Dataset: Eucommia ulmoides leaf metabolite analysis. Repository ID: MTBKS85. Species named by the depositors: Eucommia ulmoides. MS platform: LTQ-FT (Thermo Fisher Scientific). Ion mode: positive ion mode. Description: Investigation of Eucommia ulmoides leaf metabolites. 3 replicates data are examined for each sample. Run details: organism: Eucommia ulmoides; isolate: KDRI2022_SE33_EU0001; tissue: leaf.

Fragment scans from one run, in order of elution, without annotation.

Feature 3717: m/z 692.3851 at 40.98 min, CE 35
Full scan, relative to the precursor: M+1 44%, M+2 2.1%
269.269/41,423.299/76,465.188/999,466.248/391,467.202/172,468.357/152,469.325/673,477.306/98,495.062/142,512.514/41,520.509/61,530.388/47,621.360/89,638.641/64,639.304/230,648.349/210,649.344/290,657.057/74,664.208/57,673.910/52,674.876/55,675.599/47

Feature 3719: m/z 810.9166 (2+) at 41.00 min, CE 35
308.239/44,533.302/44,665.783/112,666.454/110,680.052/780,680.976/89,722.638/222,727.666/62,736.364/999,736.988/723,788.172/324,793.267/147,794.144/60,801.695/68,994.446/62,1065.440/116,1066.505/63,1164.503/256,1165.530/131,1221.579/113,1222.576/62

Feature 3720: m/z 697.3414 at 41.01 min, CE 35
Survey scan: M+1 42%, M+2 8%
453.262/76,467.208/61,469.212/105,485.248/45,567.360/322,595.377/41,651.349/999,679.320/125

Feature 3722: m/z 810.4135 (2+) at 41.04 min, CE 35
308.186/40,501.342/40,533.364/40,666.064/224,679.812/445,680.466/441,722.636/241,727.775/61,736.358/999,737.021/840,787.929/200,788.638/137,792.760/44,793.523/129,801.449/48,994.493/76,1065.472/99,1066.483/55,1164.525/260,1165.575/160,1221.534/141,1222.596/75

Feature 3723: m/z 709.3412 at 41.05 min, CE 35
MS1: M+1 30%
301.230/106,371.302/69,373.141/135,385.299/108,401.275/92,429.165/60,443.254/74,455.288/102,457.314/80,465.255/337,481.254/207,485.322/83,495.227/178,496.212/97,513.307/64,523.252/59,524.220/184,527.320/79,537.297/169,539.361/77,551.318/127,565.377/999,579.360/446,580.321/292,593.353/84,607.324/432,608.286/271,621.328/130,625.393/113,635.354/123,647.311/85,649.285/312,663.363/422,664.307/59,691.343/422,692.242/122

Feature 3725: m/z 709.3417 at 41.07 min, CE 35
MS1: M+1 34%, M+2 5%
301.198/99,373.255/157,385.239/147,401.220/92,429.341/94,443.218/108,455.292/101,457.254/84,465.226/410,467.355/59,481.219/227,485.367/88,495.286/171,496.256/129,513.278/81,523.260/84,524.213/211,527.381/80,537.256/226,539.352/88,551.263/141,565.347/999,579.329/490,580.333/360,593.341/126,607.344/473,608.269/281,621.341/158,625.330/138,635.371/146,647.372/87,649.385/340,663.343/497,664.335/60,691.324/491,692.450/124

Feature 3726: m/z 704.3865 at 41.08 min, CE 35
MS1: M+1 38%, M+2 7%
250.100/115,385.433/131,398.420/146,411.998/199,420.439/133,429.399/114,453.861/119,462.310/139,465.364/117,486.316/188,493.490/159,504.247/153,524.345/149,541.669/294,542.419/607,543.362/264,560.445/158,566.579/137,573.494/158,585.031/216,585.815/199,616.314/115,632.029/146,636.482/141,642.335/175,644.447/169,645.352/137,650.371/176,654.209/172,658.288/203,660.125/165,669.042/248,676.616/228,685.608/162,686.490/999,687.241/188

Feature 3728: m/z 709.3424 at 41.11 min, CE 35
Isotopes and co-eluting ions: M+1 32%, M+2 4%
301.195/81,371.235/84,373.160/131,385.297/144,401.218/80,429.335/92,441.336/65,443.242/123,455.263/118,457.275/71,465.250/360,481.243/248,485.358/149,495.240/217,496.261/130,513.311/75,523.558/128,524.270/183,527.329/94,537.258/198,539.296/109,551.243/130,565.340/999,579.329/445,580.295/315,593.314/116,607.351/496,608.294/264,621.320/164,625.394/95,635.349/115,647.342/109,649.265/353,663.342/489,691.363/527,692.348/124

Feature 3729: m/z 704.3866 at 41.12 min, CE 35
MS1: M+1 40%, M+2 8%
325.230/171,348.751/213,389.986/137,391.270/116,422.420/257,440.463/141,448.809/127,461.116/184,465.406/110,476.247/174,481.501/136,492.327/111,494.476/108,536.268/128,541.452/109,542.405/847,543.492/317,577.524/148,591.405/210,598.735/181,611.368/152,615.323/127,619.409/173,632.475/125,636.281/116,639.839/175,642.387/258,650.482/166,652.660/137,668.456/154,672.649/332,676.905/351,680.835/131,686.338/999,687.068/165,687.759/141

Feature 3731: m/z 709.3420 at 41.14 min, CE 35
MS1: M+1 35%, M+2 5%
301.092/85,371.203/64,373.155/157,385.222/127,401.210/85,429.264/118,443.256/93,455.216/90,457.271/77,465.240/286,467.198/89,481.251/233,485.263/156,495.249/203,496.247/135,513.376/89,523.280/77,524.228/229,527.271/98,537.231/213,539.378/77,551.263/127,565.313/999,579.322/381,580.307/247,593.342/118,607.330/449,608.280/245,621.332/190,625.468/117,635.314/111,647.398/86,649.484/282,663.371/468,691.308/471,692.370/110

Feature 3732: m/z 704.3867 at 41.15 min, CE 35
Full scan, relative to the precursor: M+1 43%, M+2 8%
275.342/102,292.279/98,322.262/89,417.156/91,425.988/136,440.453/89,465.065/109,479.404/99,516.378/136,524.602/88,528.987/105,534.369/143,541.197/121,542.357/999,544.982/87,554.870/86,557.274/133,560.335/145,591.649/112,592.578/111,606.241/109,612.279/129,623.108/125,629.909/136,634.007/166,644.988/185,648.115/167,658.643/128,661.289/309,668.433/168,672.969/161,681.089/86,684.679/274,686.285/908,687.237/204,695.516/107

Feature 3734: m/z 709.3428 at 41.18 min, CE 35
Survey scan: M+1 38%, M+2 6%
301.032/90,373.220/133,385.292/140,401.221/118,429.295/118,443.227/83,455.284/108,457.276/74,465.254/296,467.288/87,481.224/267,485.315/180,495.245/250,496.263/161,511.316/67,513.221/112,523.520/96,524.307/198,527.344/75,537.279/215,539.377/113,551.232/154,565.353/999,579.313/463,580.292/287,593.362/127,607.300/490,608.374/282,621.340/164,625.365/124,635.296/135,647.344/145,649.352/320,663.323/516,691.338/472,692.284/117

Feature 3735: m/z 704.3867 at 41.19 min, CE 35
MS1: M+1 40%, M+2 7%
257.116/148,337.062/95,375.071/90,399.154/98,420.386/93,461.559/113,462.232/101,469.158/105,476.177/206,478.389/113,479.443/383,498.265/121,511.504/91,541.457/92,542.554/487,543.354/134,552.409/99,560.271/199,566.715/139,572.411/116,583.776/104,584.471/107,585.439/196,596.950/99,612.216/89,618.524/180,640.466/107,650.553/179,655.906/143,658.829/167,660.472/297,668.265/321,674.172/97,677.268/119,685.929/205,686.589/999

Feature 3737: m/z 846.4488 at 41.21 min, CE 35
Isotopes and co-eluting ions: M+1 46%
499.279/79,551.450/80,567.385/82,569.863/84,585.513/78,626.268/79,633.410/87,673.499/188,683.328/123,695.506/79,706.737/83,715.430/563,716.521/107,740.592/135,741.416/423,742.511/154,755.715/83,759.335/93,772.051/999,772.965/193,781.339/542,782.413/318,793.294/81,797.304/82,800.426/151,801.805/78,802.529/112,805.480/87,810.282/164,813.634/188,814.886/117,817.436/120,818.658/153,823.656/317,827.367/768,828.387/703

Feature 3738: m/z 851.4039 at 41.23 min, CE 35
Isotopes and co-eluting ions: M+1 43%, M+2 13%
465.304/96,627.322/999,689.408/98

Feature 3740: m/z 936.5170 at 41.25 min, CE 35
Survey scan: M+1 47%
434.404/224,461.303/88,465.331/116,479.669/78,512.158/100,512.886/68,521.691/114,525.310/119,543.368/249,549.336/151,550.339/172,551.345/96,559.473/104,608.594/64,627.281/999,628.327/193,643.455/86,645.699/81,711.235/275,712.350/191,713.465/170,720.394/69,743.267/83,755.618/62,763.635/136,773.472/79,774.337/79,775.440/98,850.371/88,851.426/478,855.206/60,890.342/133,908.552/206,913.849/78,918.412/168,919.571/92

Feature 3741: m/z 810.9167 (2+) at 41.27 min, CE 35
638.325/57,666.065/149,679.776/298,680.479/278,722.358/77,723.029/73,727.639/45,736.587/999,737.445/92,787.873/115,788.635/101,793.407/58,1065.504/81,1066.498/41,1164.549/171,1165.568/89,1221.542/70,1222.529/42

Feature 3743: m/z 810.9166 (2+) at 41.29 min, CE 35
638.470/53,666.076/140,679.871/354,680.522/243,722.569/142,728.031/47,736.576/999,737.444/67,788.130/178,793.531/88,1065.492/72,1066.474/42,1164.502/170,1165.556/94,1221.554/76,1222.586/49

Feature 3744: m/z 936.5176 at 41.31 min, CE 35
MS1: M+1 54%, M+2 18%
405.195/49,461.316/93,465.254/98,479.320/92,533.300/57,541.555/81,543.380/132,549.311/65,550.146/43,551.315/91,559.410/79,583.256/46,623.095/47,625.538/47,627.261/999,628.229/105,629.195/54,643.339/47,645.268/41,695.176/78,705.617/45,711.260/192,712.573/58,713.465/516,723.676/52,775.439/249,848.609/44,851.366/82,854.673/52,867.527/80,877.331/64,890.303/68,908.341/115,918.416/119

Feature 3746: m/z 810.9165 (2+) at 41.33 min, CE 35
308.240/41,533.365/47,638.357/94,666.079/202,679.809/460,680.494/393,722.634/213,727.857/103,736.364/999,737.005/741,788.094/283,789.058/50,792.735/53,793.539/133,801.686/48,994.463/69,1065.477/131,1066.563/62,1164.487/280,1165.560/158,1221.554/111,1222.604/86

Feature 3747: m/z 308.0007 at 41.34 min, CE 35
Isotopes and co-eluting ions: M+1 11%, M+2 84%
175.061/86,202.008/289,208.104/75,209.148/88,244.060/894,245.043/115,265.970/543,280.002/999

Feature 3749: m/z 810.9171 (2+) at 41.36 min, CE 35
638.432/66,665.863/85,666.502/58,679.847/318,680.524/229,722.606/138,736.569/999,737.475/64,788.160/211,792.747/40,793.563/79,994.543/40,1065.452/74,1164.543/166,1165.572/91,1221.589/72,1222.541/43

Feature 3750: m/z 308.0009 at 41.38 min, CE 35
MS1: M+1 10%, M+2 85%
175.001/87,201.986/294,208.114/76,209.187/108,244.023/887,245.123/112,265.966/567,280.002/999

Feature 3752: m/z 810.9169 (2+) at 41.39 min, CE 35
638.362/71,666.072/161,679.819/304,680.446/259,722.612/139,727.729/55,736.563/999,737.450/71,788.076/189,792.695/49,793.562/80,994.429/40,1065.479/71,1066.464/42,1164.510/178,1165.594/95,1221.573/80

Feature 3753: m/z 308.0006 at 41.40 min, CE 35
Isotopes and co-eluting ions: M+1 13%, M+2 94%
175.077/80,201.977/284,208.155/88,209.084/93,244.042/834,245.113/136,265.966/526,280.002/999

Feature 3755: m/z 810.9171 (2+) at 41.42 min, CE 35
638.428/115,665.870/127,666.501/110,679.882/596,680.501/440,722.412/140,723.148/139,728.137/51,736.371/999,737.017/769,788.175/319,792.661/50,793.541/132,801.645/54,994.467/58,1065.488/119,1066.517/61,1164.514/268,1165.546/137,1221.547/132,1222.637/79

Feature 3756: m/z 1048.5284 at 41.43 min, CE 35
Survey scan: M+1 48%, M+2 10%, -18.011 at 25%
362.117/90,721.382/122,739.311/178,757.295/143,868.433/167,886.282/999,901.369/52,919.239/70,1030.344/183

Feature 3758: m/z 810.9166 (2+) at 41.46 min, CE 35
638.356/56,666.125/124,679.798/301,680.472/238,722.362/85,723.044/93,727.668/64,736.607/999,737.517/60,787.891/102,788.545/121,792.675/54,793.409/84,1065.556/84,1164.541/188,1165.559/102,1221.529/79,1222.517/45

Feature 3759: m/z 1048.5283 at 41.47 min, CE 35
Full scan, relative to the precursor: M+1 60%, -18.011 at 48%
362.137/96,703.384/40,721.345/89,739.330/176,757.351/145,868.420/186,886.286/999,919.262/106,1030.262/161

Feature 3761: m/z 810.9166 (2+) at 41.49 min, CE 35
666.054/140,680.055/555,680.890/54,722.660/135,727.667/51,736.583/999,737.460/82,788.135/184,792.590/56,793.520/107,994.461/50,1065.547/89,1066.502/45,1164.542/184,1165.569/99,1221.593/71,1222.625/44

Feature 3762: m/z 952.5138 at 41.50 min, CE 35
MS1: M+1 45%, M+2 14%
461.336/147,465.505/183,495.347/313,515.395/147,535.328/476,536.449/320,541.363/332,559.290/362,575.398/360,591.592/133,626.601/131,627.440/703,628.393/253,639.526/139,643.284/828,657.205/587,658.049/194,659.405/278,695.350/344,707.376/195,711.397/620,712.472/158,719.590/140,727.310/746,777.586/364,778.429/185,779.330/175,789.472/425,790.463/376,800.731/162,853.428/241,873.205/142,891.596/144,906.453/149,933.476/999,934.572/590

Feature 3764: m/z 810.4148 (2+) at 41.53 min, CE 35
533.329/42,566.295/54,665.787/131,666.481/90,679.790/500,680.521/420,722.394/142,723.003/92,727.721/76,736.358/999,737.010/706,787.904/168,788.537/146,792.617/84,793.543/140,801.620/56,994.464/77,1065.515/96,1066.534/58,1164.549/262,1165.557/151,1221.514/112,1222.554/57

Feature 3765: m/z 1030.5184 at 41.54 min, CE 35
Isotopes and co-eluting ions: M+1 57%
703.357/77,721.436/559,850.372/193,868.342/999,883.365/84,1012.303/42

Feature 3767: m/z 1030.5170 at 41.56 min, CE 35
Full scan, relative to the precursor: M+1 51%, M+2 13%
703.385/80,721.391/598,850.448/188,868.332/999,883.266/73,1012.355/54

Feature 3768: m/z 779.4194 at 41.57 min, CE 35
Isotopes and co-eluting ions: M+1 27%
453.275/80,469.237/997,551.321/999,667.382/42,681.342/127

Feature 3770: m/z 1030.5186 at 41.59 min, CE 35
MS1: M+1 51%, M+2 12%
703.350/72,721.340/517,850.354/188,868.306/999,883.234/73

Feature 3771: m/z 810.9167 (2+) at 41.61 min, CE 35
665.865/76,666.523/62,680.051/503,680.986/46,722.647/139,727.636/47,736.581/999,737.443/67,787.870/103,788.625/93,792.746/70,793.626/100,801.697/46,994.412/45,1065.443/70,1066.458/43,1164.503/164,1165.569/88,1221.573/68

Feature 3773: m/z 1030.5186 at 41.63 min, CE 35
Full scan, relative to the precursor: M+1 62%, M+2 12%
703.445/80,721.367/580,850.352/181,868.314/999,883.219/65,1012.269/46

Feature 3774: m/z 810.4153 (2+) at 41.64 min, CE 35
308.160/55,439.028/42,551.243/76,566.453/44,666.099/247,679.843/538,680.543/420,722.401/129,723.120/135,727.727/83,736.369/999,737.007/769,787.852/179,788.613/146,792.741/106,793.599/136,801.609/51,994.473/58,1065.513/117,1066.490/73,1164.541/316,1165.571/165,1221.526/124,1222.530/83

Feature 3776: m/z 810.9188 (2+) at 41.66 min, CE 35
551.300/54,666.088/136,680.062/538,681.012/47,722.636/123,727.725/49,736.584/999,737.410/114,788.137/188,793.367/64,994.454/40,1065.493/78,1164.571/172,1165.586/84,1221.573/72,1222.586/42
